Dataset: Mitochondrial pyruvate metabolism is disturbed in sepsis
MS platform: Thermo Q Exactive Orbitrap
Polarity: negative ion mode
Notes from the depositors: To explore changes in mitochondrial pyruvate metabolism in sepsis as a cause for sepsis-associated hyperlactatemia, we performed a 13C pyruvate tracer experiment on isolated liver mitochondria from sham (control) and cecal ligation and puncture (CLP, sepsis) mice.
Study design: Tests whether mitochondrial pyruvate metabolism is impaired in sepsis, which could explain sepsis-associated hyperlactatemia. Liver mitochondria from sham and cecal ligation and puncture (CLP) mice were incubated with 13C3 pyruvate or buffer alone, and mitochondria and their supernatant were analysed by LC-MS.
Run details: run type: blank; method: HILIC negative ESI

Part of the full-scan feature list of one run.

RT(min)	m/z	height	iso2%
14.51	155.071	5.6e7	-
14.53	129.056	3.8e7	-
14.55	159.103	6.4e7	-
14.55	155.071	5.5e7	-
14.55	157.087	5.3e7	-
14.56	129.056	4.2e7	-
14.62	268.118	7.3e7	-
14.62	157.087	5.4e7	-
14.63	155.071	5.7e7	-
14.63	129.056	5.1e7	-
14.63	87.045	3.9e7	-
14.63	161.046	3.8e7	-
14.73	159.103	7.1e7	-
14.73	155.071	6.0e7	-
14.73	157.087	5.8e7	-
14.74	161.046	3.9e7	-
14.76	87.045	3.5e7	-
14.79	157.087	5.7e7	-
14.79	87.045	3.6e7	-
14.85	161.046	3.7e7	-
14.85	87.045	3.4e7	-
14.92	155.071	6.3e7	-
14.92	157.087	6.0e7	-
14.92	129.056	5.3e7	-
14.96	159.103	7.5e7	-
14.97	87.045	3.4e7	-
14.98	129.056	5.7e7	-
15.03	111.082	2.7e7	-
15.06	159.103	8.2e7	-
15.06	155.071	7.1e7	-
15.06	157.087	6.8e7	-
15.10	129.056	6.4e7	-
15.13	87.045	3.2e7	-
15.15	157.087	6.8e7	-
15.18	155.071	6.6e7	-
15.20	129.056	7.3e7	-
15.23	159.103	9.1e7	-
15.28	159.103	7.9e7	-
15.31	157.087	6.5e7	-
15.31	155.071	6.0e7	-
15.35	161.046	4.0e7	-
15.36	157.087	6.9e7	-
15.40	129.056	9.9e7	-
15.41	155.071	5.4e7	-
15.42	87.045	2.8e7	-
15.44	159.103	8.2e7	-
15.44	157.087	6.5e7	-
15.46	157.087	5.7e7	-
15.49	129.056	1.0e8	-
15.50	159.030	4.0e7	-
15.51	159.103	7.8e7	-
15.56	129.056	1.0e8	-
15.56	155.071	4.8e7	-
15.62	144.067	2.4e7	-
15.63	159.103	7.3e7	-
15.63	159.030	5.1e7	-
15.68	157.087	5.4e7	-
15.72	87.045	3.0e7	-
15.73	129.056	1.1e8	-
15.80	157.087	5.3e7	-
15.80	170.082	3.9e7	-
15.85	129.056	1.1e8	-
15.85	159.030	4.5e7	-
15.85	87.045	2.9e7	-
15.87	129.056	1.1e8	-
15.96	157.087	4.9e7	-
15.96	159.103	4.2e7	-
15.97	161.046	3.6e7	-
15.99	129.056	1.1e8	-
16.13	129.056	1.0e8	-
16.13	175.061	5.8e7	-
16.13	157.087	5.1e7	-
16.13	170.082	3.5e7	-
16.13	175.097	2.4e7	-
16.22	157.087	5.0e7	-
16.22	161.046	3.9e7	-
16.51	157.087	4.9e7	-
16.51	145.087	2.6e7	-
16.59	129.056	6.5e7	-
16.62	157.087	4.8e7	-
16.62	87.045	2.6e7	-
16.67	191.020	7.3e7	2
16.76	159.103	4.4e7	-
16.77	129.056	5.5e7	-
16.77	161.046	3.7e7	-
16.81	159.103	4.1e7	-
16.88	129.056	4.7e7	-
16.93	157.087	4.5e7	-
17.09	157.087	4.5e7	-
17.13	157.087	4.2e7	-
17.17	157.087	4.3e7	-
17.17	161.046	3.6e7	-
17.94	113.097	3.0e7	-
18.50	159.103	4.4e7	-
18.54	159.103	5.3e7	-
18.63	159.103	9.2e7	-
18.68	161.046	4.2e7	-
18.76	161.046	3.9e7	-
18.78	159.103	1.6e8	-
18.85	159.103	2.0e8	-
